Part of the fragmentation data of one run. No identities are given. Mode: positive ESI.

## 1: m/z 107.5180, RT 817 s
86.007 (999), 93.021 (789), 95.010 (579), 98.015 (359), 87.005 (315), 96.010 (280), 106.011 (175)

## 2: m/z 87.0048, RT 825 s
87.005 (999), 84.017 (899)

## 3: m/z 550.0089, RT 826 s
526.996 (999), 527.499 (259), 115.960 (173), 525.997 (147), 538.502 (138), 133.968 (115), 321.931 (59), 539.002 (55), 470.993 (41), 528.003 (40)

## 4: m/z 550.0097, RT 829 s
526.992 (999), 527.492 (230), 133.971 (198), 538.504 (184), 115.961 (180), 151.986 (66), 246.920 (57), 525.994 (56), 536.992 (51), 247.937 (45)

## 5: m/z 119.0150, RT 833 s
108.020 (999), 100.949 (789), 106.014 (789), 117.018 (789), 91.949 (763), 90.950 (736), 119.014 (658), 90.903 (605), 96.012 (605), 74.954 (552)

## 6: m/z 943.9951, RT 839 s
943.998 (999), 686.056 (189), 703.764 (151), 715.776 (148), 637.649 (144), 850.166 (140), 496.335 (136), 708.344 (136), 922.014 (136), 420.350 (125)

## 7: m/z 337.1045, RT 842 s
337.105 (999), 293.888 (125), 306.934 (120), 285.908 (99), 246.861 (88), 312.934 (88), 268.870 (85), 287.896 (85), 297.988 (80), 160.951 (77)

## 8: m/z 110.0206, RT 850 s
87.005 (999), 96.010 (757), 99.014 (318), 105.015 (94), 98.014 (87), 110.021 (74), 108.017 (68), 95.012 (54), 86.007 (46), 77.999 (43)

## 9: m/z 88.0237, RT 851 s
86.010 (999)

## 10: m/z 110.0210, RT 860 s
87.005 (999), 96.011 (580), 99.015 (247), 105.015 (169), 110.021 (111), 98.016 (75), 90.008 (55), 77.995 (54), 96.076 (50), 98.855 (40)

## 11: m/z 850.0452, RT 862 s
807.999 (999), 850.049 (399), 809.008 (163), 245.949 (103), 431.944 (94), 747.676 (84), 808.126 (79), 369.305 (74), 470.797 (70), 566.146 (70)

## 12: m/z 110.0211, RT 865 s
87.005 (999), 96.010 (486), 99.013 (172), 105.018 (100), 98.005 (88), 78.000 (85), 86.005 (71), 100.036 (48), 82.995 (43), 107.018 (40)

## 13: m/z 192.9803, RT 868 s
192.981 (999), 164.985 (557), 148.992 (299), 135.045 (203), 186.962 (147), 183.028 (143), 126.015 (115), 181.007 (115), 131.004 (103), 187.952 (103)

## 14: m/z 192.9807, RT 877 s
192.978 (999), 85.031 (130), 183.022 (115), 146.995 (107), 117.956 (100), 168.922 (92), 174.991 (92), 146.135 (88), 168.976 (88), 145.099 (80)

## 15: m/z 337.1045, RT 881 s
337.106 (999), 278.005 (192), 312.896 (130), 265.916 (110), 185.997 (106), 311.911 (102), 259.011 (94), 288.876 (86), 299.987 (86), 268.900 (82)

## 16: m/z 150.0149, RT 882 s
150.014 (999), 128.024 (451), 132.007 (190), 127.995 (136), 122.019 (118), 105.023 (115), 113.940 (107), 140.949 (90), 130.966 (82), 133.035 (82)

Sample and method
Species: Mus musculus
Instrument: maXis
This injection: material: placenta
Project: CalTech murine model autism study
